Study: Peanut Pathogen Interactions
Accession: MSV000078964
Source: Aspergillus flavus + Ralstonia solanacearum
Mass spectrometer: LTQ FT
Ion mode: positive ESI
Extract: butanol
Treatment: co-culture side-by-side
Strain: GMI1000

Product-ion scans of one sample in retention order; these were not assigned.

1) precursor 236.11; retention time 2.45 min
m/z (Th) & RA \\
71.929 & 4 \\
96.999 & 6 \\
135.072 & 5 \\
137.893 & 5 \\
139.152 & 3 \\
162.163 & 12 \\
163.072 & 12 \\
166.912 & 25 \\
175.123 & 18 \\
175.858 & 5 \\
178.046 & 6 \\
180.006 & 4 \\
188.089 & 12 \\
189.970 & 49 \\
191.078 & 20 \\
192.030 & 27 \\
194.161 & 12 \\
195.031 & 7 \\
201.813 & 7 \\
204.092 & 9 \\
206.010 & 16 \\
208.205 & 40 \\
210.054 & 7 \\
218.053 & 100 \\
219.116 & 13 \\
221.200 & 15 \\
227.024 & 11 \\
228.806 & 8 \\

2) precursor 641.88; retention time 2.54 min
m/z (Th) & RA \\
393.229 & 9 \\
461.118 & 11 \\
479.253 & 14 \\
495.129 & 8 \\
514.306 & 9 \\
515.304 & 13 \\
521.126 & 16 \\
522.971 & 11 \\
528.279 & 11 \\
551.171 & 10 \\
553.292 & 9 \\
554.265 & 10 \\
555.313 & 26 \\
561.376 & 8 \\
567.004 & 10 \\
569.338 & 11 \\
581.111 & 24 \\
581.969 & 11 \\
595.215 & 27 \\
596.243 & 9 \\
597.252 & 30 \\
605.189 & 26 \\
609.279 & 20 \\
622.679 & 14 \\
623.304 & 100 \\
624.240 & 33 \\
625.476 & 11 \\
632.029 & 13 \\

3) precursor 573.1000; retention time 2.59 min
m/z (Th) & RA \\
233.127 & 35 \\
331.277 & 15 \\
381.054 & 24 \\
410.150 & 9 \\
425.309 & 9 \\
426.259 & 10 \\
440.343 & 9 \\
441.199 & 14 \\
451.130 & 39 \\
453.365 & 41 \\
459.265 & 9 \\
460.157 & 9 \\
484.421 & 9 \\
485.394 & 8 \\
497.130 & 9 \\
498.196 & 8 \\
504.046 & 8 \\
513.042 & 17 \\
526.237 & 8 \\
528.373 & 14 \\
529.198 & 16 \\
536.331 & 8 \\
540.345 & 11 \\
542.442 & 10 \\
554.230 & 100 \\
555.207 & 64 \\
556.209 & 19 \\
563.260 & 13 \\

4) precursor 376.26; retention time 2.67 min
m/z (Th) & RA \\
209.083 & 24 \\
210.072 & 3 \\
219.099 & 3 \\
275.178 & 6 \\
293.181 & 90 \\
302.142 & 100 \\
358.184 & 38 \\

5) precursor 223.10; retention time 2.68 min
m/z (Th) & RA \\
119.921 & 4 \\
123.095 & 4 \\
125.039 & 4 \\
133.978 & 2 \\
135.141 & 2 \\
137.093 & 5 \\
145.055 & 1 \\
148.998 & 4 \\
150.039 & 2 \\
151.027 & 4 \\
153.136 & 5 \\
156.902 & 1 \\
163.165 & 4 \\
165.049 & 5 \\
165.972 & 11 \\
167.072 & 4 \\
175.083 & 2 \\
176.949 & 100 \\
178.066 & 5 \\
179.013 & 4 \\
191.017 & 24 \\
192.916 & 2 \\
195.059 & 10 \\
204.926 & 45 \\
206.122 & 6 \\
207.086 & 17 \\
209.078 & 2 \\
214.272 & 5 \\

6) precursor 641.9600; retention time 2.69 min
m/z (Th) & RA \\
377.183 & 8 \\
392.278 & 6 \\
422.886 & 7 \\
479.182 & 10 \\
495.180 & 6 \\
513.369 & 10 \\
514.173 & 8 \\
515.245 & 17 \\
521.188 & 12 \\
553.298 & 9 \\
554.303 & 8 \\
555.282 & 30 \\
561.282 & 7 \\
569.327 & 7 \\
579.325 & 8 \\
580.967 & 12 \\
595.387 & 18 \\
596.444 & 6 \\
597.296 & 21 \\
605.255 & 17 \\
606.315 & 7 \\
609.239 & 18 \\
611.373 & 9 \\
613.524 & 8 \\
623.345 & 100 \\
624.316 & 23 \\
625.305 & 27 \\
632.449 & 8 \\

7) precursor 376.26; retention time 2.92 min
m/z (Th) & RA \\
193.973 & 5 \\
209.061 & 22 \\
210.052 & 3 \\
219.151 & 3 \\
275.149 & 7 \\
292.362 & 16 \\
293.180 & 89 \\
302.126 & 100 \\
358.180 & 37 \\

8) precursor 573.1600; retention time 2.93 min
m/z (Th) & RA \\
233.140 & 12 \\
451.134 & 21 \\
453.079 & 45 \\
454.160 & 9 \\
455.150 & 16 \\
483.102 & 14 \\
487.241 & 10 \\
488.015 & 18 \\
489.024 & 9 \\
501.061 & 11 \\
510.783 & 9 \\
512.312 & 24 \\
513.005 & 87 \\
514.193 & 13 \\
514.955 & 21 \\
515.943 & 13 \\
527.368 & 14 \\
528.703 & 23 \\
529.499 & 11 \\
530.337 & 9 \\
536.359 & 10 \\
537.243 & 10 \\
541.424 & 13 \\
542.896 & 24 \\
554.211 & 57 \\
555.132 & 100 \\
556.234 & 21 \\
563.944 & 13 \\

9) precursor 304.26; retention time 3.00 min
m/z (Th) & RA \\
90.991 & 5 \\
101.910 & 8 \\
103.001 & 2 \\
116.054 & 7 \\
117.009 & 3 \\
118.115 & 9 \\
121.940 & 32 \\
227.078 & 3 \\
242.142 & 2 \\
256.254 & 100 \\
268.298 & 3 \\
285.350 & 4 \\
286.315 & 28 \\

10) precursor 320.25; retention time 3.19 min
m/z (Th) & RA \\
155.010 & 9 \\
166.012 & 5 \\
174.008 & 4 \\
176.093 & 9 \\
206.220 & 5 \\
207.145 & 4 \\
208.240 & 9 \\
220.239 & 5 \\
221.045 & 14 \\
228.217 & 7 \\
231.022 & 5 \\
246.052 & 8 \\
248.005 & 6 \\
252.031 & 7 \\
260.090 & 18 \\
261.055 & 40 \\
262.124 & 10 \\
272.173 & 9 \\
274.110 & 23 \\
275.219 & 6 \\
276.186 & 16 \\
284.113 & 8 \\
288.098 & 6 \\
290.155 & 8 \\
292.237 & 12 \\
302.064 & 100 \\
303.124 & 76 \\
310.913 & 12 \\

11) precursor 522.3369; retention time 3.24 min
m/z (Th) & RA \\
243.116 & 16 \\
334.302 & 12 \\
364.267 & 14 \\
375.253 & 12 \\
377.181 & 12 \\
381.186 & 66 \\
382.278 & 17 \\
409.377 & 20 \\
419.317 & 18 \\
420.356 & 18 \\
421.264 & 18 \\
422.211 & 12 \\
430.283 & 15 \\
437.275 & 26 \\
447.315 & 19 \\
448.343 & 45 \\
462.219 & 21 \\
463.229 & 54 \\
464.310 & 30 \\
475.472 & 15 \\
476.295 & 14 \\
477.411 & 12 \\
478.302 & 24 \\
479.261 & 34 \\
489.436 & 39 \\
503.326 & 29 \\
504.236 & 100 \\
505.075 & 18 \\

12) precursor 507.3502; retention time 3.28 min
m/z (Th) & RA \\
155.039 & 1 \\
170.931 & 2 \\
198.992 & 1 \\
243.171 & 5 \\
259.168 & 2 \\
287.179 & 2 \\
310.262 & 1 \\
311.209 & 2 \\
376.251 & 100 \\
377.300 & 1 \\
381.188 & 26 \\
393.459 & 1 \\
407.129 & 1 \\
419.236 & 1 \\
421.254 & 12 \\
447.101 & 1 \\
451.277 & 1 \\
461.206 & 1 \\
463.267 & 4 \\
475.427 & 5 \\
489.192 & 4 \\
490.102 & 1 \\
497.878 & 1 \\

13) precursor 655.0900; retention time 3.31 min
m/z (Th) & RA \\
375.154 & 10 \\
474.228 & 7 \\
509.164 & 15 \\
510.239 & 23 \\
527.192 & 7 \\
534.181 & 14 \\
535.129 & 10 \\
555.280 & 7 \\
569.255 & 7 \\
579.970 & 8 \\
581.183 & 7 \\
593.724 & 8 \\
594.527 & 7 \\
595.304 & 16 \\
596.317 & 9 \\
597.288 & 7 \\
598.182 & 14 \\
608.095 & 8 \\
609.263 & 8 \\
610.290 & 16 \\
611.331 & 16 \\
618.153 & 12 \\
619.284 & 10 \\
622.465 & 10 \\
636.317 & 100 \\
637.331 & 36 \\
638.405 & 8 \\
645.006 & 11 \\

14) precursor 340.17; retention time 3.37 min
m/z (Th) & RA \\
140.121 & 7 \\
148.851 & 20 \\
150.002 & 20 \\
176.963 & 14 \\
178.022 & 40 \\
226.131 & 13 \\
227.162 & 13 \\
241.180 & 11 \\
257.290 & 7 \\
264.883 & 15 \\
265.973 & 30 \\
268.060 & 7 \\
280.197 & 11 \\
283.062 & 8 \\
283.852 & 11 \\
294.136 & 39 \\
296.091 & 18 \\
304.228 & 15 \\
307.307 & 18 \\
308.329 & 7 \\
310.040 & 8 \\
311.374 & 8 \\
312.164 & 14 \\
321.220 & 21 \\
322.150 & 100 \\
323.173 & 10 \\
325.144 & 15 \\
330.673 & 7 \\

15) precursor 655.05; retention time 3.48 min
m/z (Th) & RA \\
311.182 & 15 \\
375.204 & 12 \\
376.300 & 12 \\
429.239 & 10 \\
474.103 & 11 \\
509.213 & 9 \\
510.160 & 17 \\
523.177 & 11 \\
527.136 & 19 \\
534.219 & 18 \\
553.439 & 7 \\
569.366 & 10 \\
593.253 & 8 \\
594.112 & 15 \\
595.213 & 19 \\
596.356 & 10 \\
597.323 & 10 \\
598.276 & 12 \\
608.236 & 14 \\
609.280 & 7 \\
610.273 & 18 \\
611.302 & 15 \\
619.310 & 13 \\
622.411 & 15 \\
623.344 & 12 \\
636.295 & 100 \\
637.292 & 73 \\
645.043 & 12 \\

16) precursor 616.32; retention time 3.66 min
m/z (Th) & RA \\
273.123 & 47 \\
331.231 & 38 \\
332.210 & 11 \\
349.141 & 11 \\
375.230 & 30 \\
413.101 & 11 \\
437.348 & 15 \\
453.275 & 9 \\
484.207 & 14 \\
497.314 & 14 \\
502.273 & 11 \\
527.255 & 13 \\
529.321 & 10 \\
541.225 & 10 \\
542.267 & 11 \\
555.393 & 13 \\
556.018 & 9 \\
569.286 & 12 \\
571.311 & 33 \\
572.214 & 16 \\
579.325 & 14 \\
580.325 & 10 \\
583.338 & 21 \\
584.345 & 11 \\
597.307 & 100 \\
598.236 & 84 \\
599.234 & 23 \\
606.507 & 18 \\

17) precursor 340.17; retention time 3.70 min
m/z (Th) & RA \\
123.119 & 13 \\
148.959 & 18 \\
149.968 & 30 \\
157.148 & 11 \\
176.871 & 20 \\
178.002 & 50 \\
226.068 & 9 \\
226.981 & 18 \\
240.125 & 9 \\
241.077 & 28 \\
249.236 & 9 \\
264.201 & 9 \\
265.230 & 23 \\
266.098 & 41 \\
280.161 & 9 \\
282.021 & 11 \\
284.117 & 16 \\
293.362 & 13 \\
294.133 & 46 \\
295.096 & 8 \\
296.024 & 29 \\
304.284 & 11 \\
307.177 & 34 \\
310.214 & 12 \\
312.233 & 23 \\
322.195 & 100 \\
323.154 & 14 \\
325.072 & 21 \\

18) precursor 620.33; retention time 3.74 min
m/z (Th) & RA \\
244.268 & 21 \\
375.218 & 11 \\
376.321 & 9 \\
419.196 & 100 \\
420.240 & 14 \\
437.244 & 9 \\
455.114 & 13 \\
463.283 & 16 \\
499.320 & 39 \\
500.341 & 16 \\
525.212 & 8 \\
531.258 & 15 \\
547.250 & 9 \\
555.182 & 11 \\
559.258 & 11 \\
561.166 & 11 \\
563.275 & 8 \\
573.243 & 9 \\
575.284 & 20 \\
576.422 & 9 \\
577.320 & 18 \\
583.199 & 9 \\
584.135 & 7 \\
587.402 & 13 \\
591.227 & 7 \\
601.241 & 44 \\
602.249 & 38 \\
603.264 & 16 \\

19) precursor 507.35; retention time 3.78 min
m/z (Th) & RA \\
155.019 & 3 \\
171.031 & 7 \\
198.981 & 4 \\
227.107 & 3 \\
243.148 & 21 \\
259.208 & 8 \\
287.116 & 8 \\
311.263 & 4 \\
331.145 & 3 \\
375.132 & 5 \\
376.231 & 100 \\
377.140 & 9 \\
381.177 & 84 \\
382.282 & 4 \\
393.272 & 5 \\
419.261 & 10 \\
421.202 & 49 \\
422.164 & 4 \\
433.242 & 6 \\
435.339 & 8 \\
447.091 & 5 \\
449.342 & 4 \\
461.159 & 6 \\
463.216 & 23 \\
474.672 & 3 \\
475.415 & 21 \\
489.175 & 17 \\
490.376 & 5 \\

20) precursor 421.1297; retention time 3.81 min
m/z (Th) & RA \\
146.863 & 16 \\
202.885 & 7 \\
221.099 & 5 \\
256.096 & 2 \\
259.114 & 2 \\
282.151 & 1 \\
287.095 & 1 \\
295.196 & 1 \\
308.044 & 5 \\
309.032 & 2 \\
321.100 & 100 \\
322.103 & 12 \\
331.187 & 1 \\
347.172 & 6 \\
348.162 & 3 \\
349.179 & 2 \\
361.197 & 1 \\
362.055 & 1 \\
375.180 & 4 \\
376.212 & 9 \\
377.173 & 4 \\
378.095 & 1 \\
389.206 & 2 \\
391.183 & 1 \\
403.172 & 9 \\
404.170 & 9 \\
405.149 & 2 \\
412.440 & 2 \\

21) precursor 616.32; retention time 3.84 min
m/z (Th) & RA \\
273.036 & 23 \\
331.123 & 85 \\
332.151 & 15 \\
333.262 & 10 \\
349.312 & 15 \\
375.147 & 49 \\
419.325 & 10 \\
459.232 & 14 \\
484.189 & 11 \\
500.230 & 13 \\
503.397 & 13 \\
525.142 & 9 \\
527.263 & 21 \\
541.167 & 14 \\
543.151 & 11 \\
555.312 & 12 \\
556.048 & 15 \\
569.335 & 21 \\
571.293 & 53 \\
572.376 & 17 \\
579.415 & 17 \\
583.311 & 18 \\
585.376 & 15 \\
587.335 & 13 \\
597.210 & 100 \\
598.244 & 68 \\
599.419 & 20 \\
606.420 & 11 \\

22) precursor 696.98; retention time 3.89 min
m/z (Th) & RA \\
415.275 & 15 \\
419.303 & 48 \\
479.306 & 13 \\
507.316 & 17 \\
508.295 & 34 \\
509.237 & 10 \\
551.485 & 13 \\
552.316 & 14 \\
557.462 & 13 \\
565.251 & 7 \\
595.375 & 13 \\
597.364 & 15 \\
608.355 & 7 \\
609.348 & 17 \\
611.243 & 8 \\
617.478 & 7 \\
622.427 & 12 \\
636.318 & 13 \\
637.207 & 15 \\
639.431 & 15 \\
650.387 & 9 \\
652.328 & 17 \\
653.343 & 25 \\
660.975 & 11 \\
664.387 & 36 \\
665.360 & 17 \\
678.263 & 52 \\
679.324 & 100 \\

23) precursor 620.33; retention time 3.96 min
m/z (Th) & RA \\
375.191 & 14 \\
393.196 & 8 \\
419.243 & 100 \\
420.273 & 18 \\
437.197 & 9 \\
455.295 & 17 \\
463.264 & 19 \\
499.295 & 36 \\
500.294 & 16 \\
503.316 & 10 \\
531.281 & 14 \\
545.185 & 11 \\
547.264 & 9 \\
555.195 & 15 \\
559.171 & 9 \\
561.286 & 9 \\
563.323 & 8 \\
573.298 & 10 \\
575.289 & 23 \\
576.304 & 9 \\
577.290 & 22 \\
583.230 & 9 \\
587.219 & 16 \\
589.307 & 9 \\
591.264 & 9 \\
601.247 & 56 \\
602.251 & 32 \\
603.296 & 15 \\

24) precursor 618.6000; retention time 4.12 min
m/z (Th) & RA \\
331.166 & 14 \\
349.302 & 9 \\
375.190 & 100 \\
376.325 & 11 \\
393.194 & 9 \\
419.211 & 38 \\
455.109 & 15 \\
459.222 & 7 \\
463.390 & 7 \\
497.424 & 16 \\
498.470 & 7 \\
499.398 & 9 \\
525.048 & 7 \\
529.408 & 12 \\
531.303 & 8 \\
555.277 & 10 \\
558.031 & 10 \\
559.195 & 9 \\
573.354 & 14 \\
574.235 & 9 \\
575.497 & 11 \\
577.400 & 6 \\
585.473 & 8 \\
587.604 & 8 \\
589.176 & 7 \\
599.318 & 21 \\
600.229 & 29 \\
601.100 & 15 \\

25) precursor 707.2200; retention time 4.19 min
m/z (Th) & RA \\
419.214 & 9 \\
463.186 & 29 \\
464.250 & 25 \\
506.708 & 5 \\
507.321 & 100 \\
547.191 & 13 \\
548.358 & 31 \\
563.226 & 9 \\
564.328 & 29 \\
576.246 & 5 \\
586.761 & 9 \\
587.429 & 30 \\
591.292 & 11 \\
592.308 & 5 \\
618.376 & 5 \\
619.334 & 13 \\
647.368 & 8 \\
660.353 & 5 \\
661.324 & 14 \\
662.430 & 11 \\
663.365 & 12 \\
664.362 & 11 \\
665.387 & 6 \\
674.673 & 8 \\
675.438 & 20 \\
688.393 & 32 \\
689.268 & 24 \\
690.191 & 5 \\

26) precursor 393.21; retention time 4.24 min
m/z (Th) & RA \\
129.021 & 3 \\
217.099 & 4 \\
228.228 & 4 \\
250.271 & 4 \\
261.140 & 5 \\
262.231 & 6 \\
276.181 & 3 \\
280.168 & 3 \\
281.228 & 15 \\
287.130 & 3 \\
303.150 & 5 \\
305.196 & 6 \\
309.188 & 6 \\
319.167 & 5 \\
320.251 & 4 \\
321.169 & 4 \\
331.056 & 6 \\
332.846 & 11 \\
334.986 & 3 \\
347.165 & 12 \\
349.119 & 49 \\
356.182 & 4 \\
357.236 & 10 \\
361.314 & 8 \\
374.394 & 26 \\
375.187 & 100 \\
376.315 & 49 \\
384.328 & 3 \\

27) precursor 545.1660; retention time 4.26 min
m/z (Th) & RA \\
305.068 & 4 \\
331.189 & 8 \\
349.091 & 7 \\
375.152 & 27 \\
398.180 & 6 \\
406.346 & 6 \\
415.238 & 11 \\
419.229 & 17 \\
425.151 & 8 \\
455.228 & 4 \\
456.415 & 4 \\
457.239 & 35 \\
458.230 & 5 \\
472.214 & 7 \\
485.230 & 11 \\
486.184 & 5 \\
487.215 & 7 \\
499.242 & 4 \\
501.259 & 14 \\
502.243 & 6 \\
503.283 & 45 \\
507.256 & 100 \\
508.240 & 12 \\
509.268 & 21 \\
513.240 & 4 \\
527.291 & 28 \\
528.289 & 24 \\
529.291 & 9 \\

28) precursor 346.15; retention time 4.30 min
m/z (Th) & RA \\
128.951 & 11 \\
147.012 & 12 \\
157.106 & 17 \\
175.146 & 15 \\
209.956 & 20 \\
229.061 & 9 \\
255.076 & 11 \\
256.096 & 9 \\
270.065 & 18 \\
271.114 & 13 \\
273.176 & 15 \\
274.152 & 9 \\
285.191 & 22 \\
286.155 & 16 \\
287.143 & 25 \\
288.137 & 13 \\
289.111 & 9 \\
299.205 & 11 \\
300.129 & 20 \\
301.103 & 19 \\
302.125 & 24 \\
303.116 & 9 \\
310.205 & 15 \\
318.111 & 9 \\
327.143 & 49 \\
328.144 & 100 \\
329.212 & 20 \\
336.753 & 9 \\

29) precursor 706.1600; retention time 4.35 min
m/z (Th) & RA \\
375.254 & 8 \\
419.212 & 15 \\
420.208 & 5 \\
425.296 & 7 \\
437.299 & 5 \\
451.049 & 5 \\
463.224 & 100 \\
464.253 & 18 \\
507.283 & 9 \\
547.327 & 78 \\
563.317 & 88 \\
575.325 & 7 \\
577.288 & 6 \\
585.438 & 13 \\
591.411 & 10 \\
599.289 & 8 \\
617.398 & 14 \\
618.416 & 5 \\
631.346 & 8 \\
645.296 & 5 \\
659.448 & 16 \\
661.305 & 16 \\
662.329 & 8 \\
663.464 & 31 \\
664.565 & 8 \\
673.456 & 10 \\
687.289 & 30 \\
688.311 & 18 \\

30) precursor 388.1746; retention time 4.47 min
m/z (Th) & RA \\
156.964 & 10 \\
175.093 & 17 \\
226.113 & 15 \\
270.130 & 18 \\
271.247 & 14 \\
274.232 & 22 \\
275.163 & 8 \\
286.207 & 13 \\
287.114 & 9 \\
288.232 & 22 \\
298.175 & 8 \\
302.119 & 8 \\
314.195 & 11 \\
317.149 & 16 \\
320.132 & 9 \\
328.169 & 16 \\
330.274 & 13 \\
341.938 & 22 \\
344.282 & 22 \\
352.061 & 14 \\
356.344 & 9 \\
357.873 & 12 \\
359.390 & 17 \\
360.172 & 17 \\
369.458 & 29 \\
370.164 & 100 \\
371.074 & 11 \\
378.748 & 15 \\

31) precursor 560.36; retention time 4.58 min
m/z (Th) & RA \\
287.138 & 7 \\
305.176 & 10 \\
331.144 & 100 \\
332.264 & 6 \\
349.161 & 11 \\
375.238 & 17 \\
393.151 & 4 \\
419.122 & 10 \\
439.384 & 14 \\
445.515 & 4 \\
459.305 & 6 \\
471.494 & 6 \\
473.298 & 7 \\
492.113 & 4 \\
499.183 & 5 \\
500.072 & 10 \\
501.132 & 7 \\
503.232 & 7 \\
513.736 & 8 \\
515.172 & 11 \\
516.087 & 7 \\
517.246 & 12 \\
519.343 & 7 \\
529.458 & 5 \\
531.141 & 4 \\
541.498 & 19 \\
542.360 & 21 \\
543.192 & 21 \\

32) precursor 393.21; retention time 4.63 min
m/z (Th) & RA \\
217.100 & 3 \\
250.227 & 3 \\
254.183 & 3 \\
261.073 & 5 \\
262.178 & 6 \\
265.237 & 3 \\
281.089 & 11 \\
287.150 & 2 \\
294.235 & 3 \\
302.919 & 4 \\
305.195 & 9 \\
309.191 & 7 \\
319.042 & 4 \\
320.236 & 8 \\
325.195 & 3 \\
331.203 & 6 \\
332.943 & 9 \\
335.361 & 3 \\
347.082 & 10 \\
348.137 & 3 \\
349.245 & 55 \\
355.744 & 3 \\
357.273 & 9 \\
361.269 & 9 \\
374.441 & 29 \\
375.175 & 100 \\
376.313 & 51 \\
383.662 & 3 \\

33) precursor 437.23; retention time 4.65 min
m/z (Th) & RA \\
210.121 & 4 \\
219.019 & 41 \\
243.113 & 6 \\
261.165 & 5 \\
278.703 & 8 \\
287.052 & 5 \\
303.090 & 100 \\
304.110 & 6 \\
305.205 & 7 \\
337.213 & 4 \\
338.092 & 4 \\
338.851 & 8 \\
349.289 & 7 \\
363.189 & 17 \\
375.245 & 8 \\
376.230 & 22 \\
377.188 & 11 \\
378.130 & 5 \\
390.976 & 16 \\
392.269 & 7 \\
393.246 & 54 \\
401.118 & 4 \\
404.352 & 4 \\
405.203 & 10 \\
407.303 & 10 \\
418.205 & 30 \\
419.203 & 92 \\
420.255 & 12 \\

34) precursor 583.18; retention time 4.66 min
m/z (Th) & RA \\
243.121 & 11 \\
287.123 & 11 \\
305.218 & 9 \\
331.243 & 12 \\
332.079 & 12 \\
347.171 & 10 \\
456.369 & 9 \\
463.264 & 9 \\
469.187 & 14 \\
470.258 & 28 \\
481.290 & 9 \\
495.186 & 30 \\
507.408 & 11 \\
508.337 & 10 \\
509.523 & 11 \\
510.323 & 17 \\
523.003 & 21 \\
525.343 & 21 \\
526.399 & 9 \\
538.231 & 16 \\
539.144 & 20 \\
546.343 & 12 \\
547.298 & 100 \\
548.338 & 11 \\
552.389 & 10 \\
564.201 & 41 \\
565.156 & 38 \\
566.246 & 11 \\

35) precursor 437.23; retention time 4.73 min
m/z (Th) & RA \\
219.046 & 37 \\
243.037 & 4 \\
257.136 & 4 \\
275.114 & 5 \\
278.726 & 5 \\
287.080 & 5 \\
303.062 & 100 \\
304.137 & 4 \\
305.017 & 6 \\
306.103 & 4 \\
323.243 & 4 \\
337.154 & 5 \\
338.794 & 13 \\
349.305 & 11 \\
350.300 & 5 \\
363.247 & 22 \\
375.256 & 8 \\
376.229 & 19 \\
377.217 & 12 \\
391.261 & 12 \\
392.357 & 6 \\
393.196 & 49 \\
401.199 & 5 \\
405.220 & 10 \\
407.144 & 14 \\
418.258 & 28 \\
419.216 & 92 \\
420.221 & 8 \\

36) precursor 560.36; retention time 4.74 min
m/z (Th) & RA \\
287.118 & 4 \\
305.088 & 5 \\
331.153 & 100 \\
332.272 & 10 \\
349.241 & 13 \\
373.211 & 5 \\
375.294 & 10 \\
393.237 & 4 \\
419.232 & 8 \\
428.390 & 4 \\
439.275 & 11 \\
440.377 & 6 \\
471.280 & 8 \\
479.361 & 4 \\
487.179 & 4 \\
500.030 & 10 \\
501.202 & 6 \\
513.327 & 7 \\
515.325 & 11 \\
516.212 & 7 \\
517.337 & 8 \\
519.330 & 5 \\
527.351 & 9 \\
530.259 & 5 \\
541.234 & 25 \\
542.305 & 28 \\
543.287 & 10 \\
551.009 & 5 \\

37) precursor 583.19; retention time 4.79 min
m/z (Th) & RA \\
287.238 & 7 \\
305.235 & 6 \\
331.171 & 9 \\
332.306 & 4 \\
421.198 & 5 \\
456.214 & 5 \\
459.107 & 6 \\
463.291 & 5 \\
469.257 & 10 \\
470.368 & 15 \\
495.263 & 19 \\
507.243 & 9 \\
508.224 & 7 \\
510.278 & 13 \\
511.429 & 5 \\
522.237 & 6 \\
523.083 & 5 \\
525.265 & 18 \\
526.254 & 5 \\
538.317 & 14 \\
539.308 & 12 \\
546.609 & 9 \\
547.290 & 100 \\
548.361 & 6 \\
550.358 & 8 \\
552.419 & 6 \\
564.286 & 27 \\
565.179 & 22 \\

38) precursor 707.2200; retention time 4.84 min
m/z (Th) & RA \\
419.286 & 10 \\
420.182 & 4 \\
463.256 & 34 \\
464.234 & 32 \\
465.343 & 6 \\
507.284 & 100 \\
525.291 & 5 \\
547.304 & 8 \\
548.307 & 11 \\
563.519 & 5 \\
564.453 & 11 \\
586.560 & 4 \\
587.443 & 27 \\
591.318 & 11 \\
618.424 & 5 \\
619.424 & 12 \\
632.396 & 5 \\
647.363 & 5 \\
660.573 & 5 \\
661.393 & 6 \\
662.331 & 9 \\
663.359 & 9 \\
664.412 & 8 \\
665.448 & 5 \\
674.290 & 7 \\
675.290 & 25 \\
688.365 & 21 \\
689.325 & 15 \\

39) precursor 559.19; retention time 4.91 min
m/z (Th) & RA \\
287.056 & 12 \\
288.182 & 11 \\
305.086 & 19 \\
331.142 & 100 \\
332.158 & 18 \\
349.236 & 14 \\
378.181 & 11 \\
393.194 & 10 \\
439.227 & 28 \\
445.269 & 11 \\
452.127 & 15 \\
469.190 & 11 \\
471.318 & 12 \\
474.063 & 11 \\
479.481 & 10 \\
491.109 & 11 \\
498.452 & 18 \\
499.119 & 36 \\
512.223 & 12 \\
513.154 & 19 \\
514.312 & 22 \\
515.227 & 36 \\
516.345 & 13 \\
522.273 & 15 \\
527.255 & 17 \\
540.302 & 79 \\
541.186 & 64 \\
542.193 & 18 \\

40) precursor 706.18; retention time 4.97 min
m/z (Th) & RA \\
243.148 & 3 \\
287.120 & 6 \\
303.218 & 3 \\
331.174 & 4 \\
375.329 & 5 \\
419.235 & 13 \\
420.244 & 8 \\
421.310 & 8 \\
437.211 & 4 \\
449.253 & 4 \\
463.250 & 94 \\
464.330 & 20 \\
507.332 & 5 \\
519.364 & 6 \\
547.291 & 95 \\
563.277 & 100 \\
575.432 & 8 \\
585.499 & 6 \\
591.449 & 9 \\
617.394 & 10 \\
618.487 & 3 \\
659.367 & 10 \\
661.456 & 8 \\
662.452 & 3 \\
663.400 & 9 \\
673.427 & 4 \\
687.315 & 9 \\
688.298 & 8 \\

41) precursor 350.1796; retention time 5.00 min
m/z (Th) & RA \\
192.026 & 31 \\
206.150 & 2 \\
208.029 & 2 \\
210.051 & 100 \\
211.205 & 2 \\
222.841 & 6 \\
224.039 & 5 \\
237.222 & 2 \\
238.081 & 3 \\
240.731 & 1 \\
241.751 & 1 \\
272.980 & 2 \\
274.953 & 3 \\
279.136 & 2 \\
282.270 & 9 \\
287.086 & 2 \\
288.142 & 2 \\
290.906 & 1 \\
304.181 & 71 \\
305.224 & 7 \\
306.168 & 1 \\
307.189 & 2 \\
318.247 & 1 \\
319.206 & 1 \\
322.110 & 4 \\
323.182 & 3 \\
332.349 & 7 \\
333.217 & 7 \\

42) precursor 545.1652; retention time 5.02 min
m/z (Th) & RA \\
256.240 & 12 \\
257.135 & 21 \\
287.269 & 9 \\
305.249 & 22 \\
323.299 & 34 \\
341.213 & 11 \\
375.242 & 21 \\
405.299 & 16 \\
419.244 & 18 \\
425.175 & 26 \\
443.349 & 13 \\
455.244 & 10 \\
457.221 & 38 \\
471.398 & 23 \\
472.340 & 40 \\
485.074 & 61 \\
487.315 & 14 \\
499.273 & 21 \\
501.246 & 33 \\
502.524 & 17 \\
503.302 & 28 \\
507.276 & 100 \\
508.294 & 19 \\
509.250 & 30 \\
513.301 & 25 \\
517.363 & 10 \\
527.266 & 95 \\
528.278 & 48 \\

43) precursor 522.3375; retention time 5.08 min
m/z (Th) & RA \\
334.336 & 13 \\
364.260 & 34 \\
375.245 & 15 \\
379.201 & 16 \\
381.132 & 50 \\
382.166 & 20 \\
419.344 & 26 \\
420.298 & 22 \\
421.274 & 25 \\
430.340 & 37 \\
435.345 & 18 \\
436.686 & 13 \\
437.369 & 23 \\
447.272 & 42 \\
448.274 & 100 \\
461.283 & 14 \\
462.231 & 15 \\
463.269 & 67 \\
464.329 & 15 \\
475.443 & 15 \\
476.352 & 16 \\
477.520 & 21 \\
478.285 & 26 \\
479.328 & 29 \\
489.371 & 57 \\
503.332 & 98 \\
504.291 & 62 \\
505.175 & 14 \\

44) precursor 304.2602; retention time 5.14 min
m/z (Th) & RA \\
90.999 & 2 \\
101.968 & 3 \\
102.888 & 2 \\
105.991 & 2 \\
115.972 & 7 \\
117.070 & 4 \\
118.048 & 4 \\
121.962 & 27 \\
158.970 & 4 \\
160.024 & 7 \\
204.987 & 10 \\
212.184 & 21 \\
229.036 & 3 \\
229.920 & 3 \\
240.018 & 2 \\
242.210 & 2 \\
244.000 & 4 \\
245.010 & 10 \\
256.194 & 100 \\
256.924 & 2 \\
258.181 & 2 \\
260.302 & 3 \\
267.250 & 4 \\
268.296 & 4 \\
275.973 & 5 \\
286.244 & 31 \\
287.095 & 18 \\
294.981 & 2 \\

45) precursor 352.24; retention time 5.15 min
m/z (Th) & RA \\
158.066 & 7 \\
191.992 & 5 \\
193.058 & 12 \\
194.026 & 15 \\
210.029 & 21 \\
211.041 & 14 \\
212.111 & 7 \\
216.990 & 63 \\
224.213 & 8 \\
239.066 & 5 \\
254.127 & 5 \\
270.277 & 6 \\
278.175 & 20 \\
279.080 & 5 \\
282.140 & 100 \\
283.257 & 6 \\
284.261 & 7 \\
289.307 & 4 \\
304.153 & 5 \\
305.192 & 34 \\
306.138 & 24 \\
308.079 & 7 \\
320.296 & 5 \\
324.170 & 6 \\
333.391 & 13 \\
334.258 & 59 \\
335.217 & 75 \\
343.170 & 6 \\

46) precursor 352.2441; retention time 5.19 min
m/z (Th) & RA \\
165.025 & 12 \\
192.043 & 7 \\
192.994 & 14 \\
194.012 & 33 \\
210.030 & 27 \\
211.068 & 4 \\
212.122 & 6 \\
216.927 & 22 \\
222.050 & 5 \\
224.148 & 5 \\
235.148 & 4 \\
236.108 & 5 \\
237.990 & 4 \\
250.182 & 4 \\
270.332 & 4 \\
277.238 & 4 \\
278.098 & 12 \\
282.104 & 75 \\
292.160 & 4 \\
305.234 & 14 \\
306.196 & 32 \\
317.341 & 7 \\
320.214 & 5 \\
333.150 & 10 \\
334.213 & 54 \\
335.227 & 100 \\
337.115 & 7 \\
343.303 & 6 \\

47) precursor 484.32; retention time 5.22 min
m/z (Th) & RA \\
164.891 & 12 \\
189.239 & 17 \\
293.019 & 15 \\
299.215 & 12 \\
328.220 & 16 \\
329.245 & 71 \\
337.216 & 12 \\
343.331 & 43 \\
361.287 & 14 \\
389.996 & 13 \\
398.177 & 25 \\
408.409 & 12 \\
410.337 & 14 \\
413.463 & 23 \\
415.453 & 15 \\
422.276 & 24 \\
424.101 & 12 \\
425.426 & 28 \\
426.135 & 31 \\
439.787 & 34 \\
441.298 & 19 \\
446.396 & 14 \\
455.152 & 24 \\
465.513 & 54 \\
466.312 & 100 \\
467.368 & 12 \\
474.509 & 39 \\
475.270 & 14 \\

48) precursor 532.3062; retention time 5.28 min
m/z (Th) & RA \\
287.167 & 14 \\
331.131 & 76 \\
349.190 & 29 \\
352.062 & 17 \\
375.190 & 92 \\
393.249 & 15 \\
401.220 & 15 \\
411.353 & 25 \\
412.259 & 19 \\
415.044 & 66 \\
417.140 & 15 \\
418.411 & 17 \\
419.262 & 41 \\
443.222 & 15 \\
445.217 & 20 \\
458.449 & 19 \\
459.353 & 20 \\
460.235 & 16 \\
472.152 & 31 \\
487.314 & 22 \\
488.185 & 26 \\
489.283 & 85 \\
500.296 & 15 \\
503.213 & 27 \\
513.576 & 32 \\
514.348 & 100 \\
515.272 & 55 \\
523.791 & 15 \\

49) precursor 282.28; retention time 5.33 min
m/z (Th) & RA \\
94.914 & 3 \\
109.000 & 4 \\
111.006 & 3 \\
123.026 & 3 \\
128.112 & 3 \\
134.939 & 5 \\
137.063 & 3 \\
142.092 & 3 \\
149.034 & 6 \\
151.085 & 9 \\
156.130 & 3 \\
163.140 & 5 \\
167.173 & 3 \\
170.083 & 4 \\
177.098 & 5 \\
184.072 & 4 \\
191.134 & 6 \\
191.980 & 9 \\
198.156 & 5 \\
208.127 & 4 \\
212.189 & 4 \\
236.028 & 5 \\
247.164 & 68 \\
250.121 & 81 \\
264.076 & 12 \\
265.179 & 100 \\
266.059 & 6 \\
272.773 & 10 \\

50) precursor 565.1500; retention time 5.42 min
m/z (Th) & RA \\
270.282 & 11 \\
287.212 & 11 \\
347.147 & 25 \\
349.335 & 14 \\
375.176 & 19 \\
376.157 & 24 \\
377.209 & 15 \\
393.314 & 13 \\
419.233 & 21 \\
420.312 & 30 \\
436.946 & 28 \\
438.035 & 19 \\
451.198 & 12 \\
463.321 & 50 \\
477.227 & 15 \\
479.227 & 11 \\
503.315 & 10 \\
504.280 & 19 \\
505.141 & 19 \\
507.298 & 23 \\
519.250 & 10 \\
520.272 & 24 \\
521.286 & 44 \\
532.340 & 31 \\
533.226 & 14 \\
546.242 & 58 \\
547.266 & 100 \\
555.328 & 10 \\

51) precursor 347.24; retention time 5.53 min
m/z (Th) & RA \\
140.099 & 3 \\
184.942 & 100 \\
202.996 & 8 \\
232.972 & 2 \\
243.044 & 3 \\
244.166 & 2 \\
249.060 & 3 \\
254.198 & 2 \\
259.169 & 4 \\
261.093 & 58 \\
272.925 & 2 \\
274.143 & 2 \\
275.198 & 3 \\
284.315 & 3 \\
285.153 & 3 \\
287.031 & 30 \\
289.063 & 6 \\
291.039 & 4 \\
301.172 & 5 \\
303.185 & 36 \\
310.162 & 2 \\
311.123 & 3 \\
315.259 & 3 \\
317.059 & 12 \\
319.129 & 3 \\
328.409 & 10 \\
329.222 & 26 \\
330.283 & 9 \\
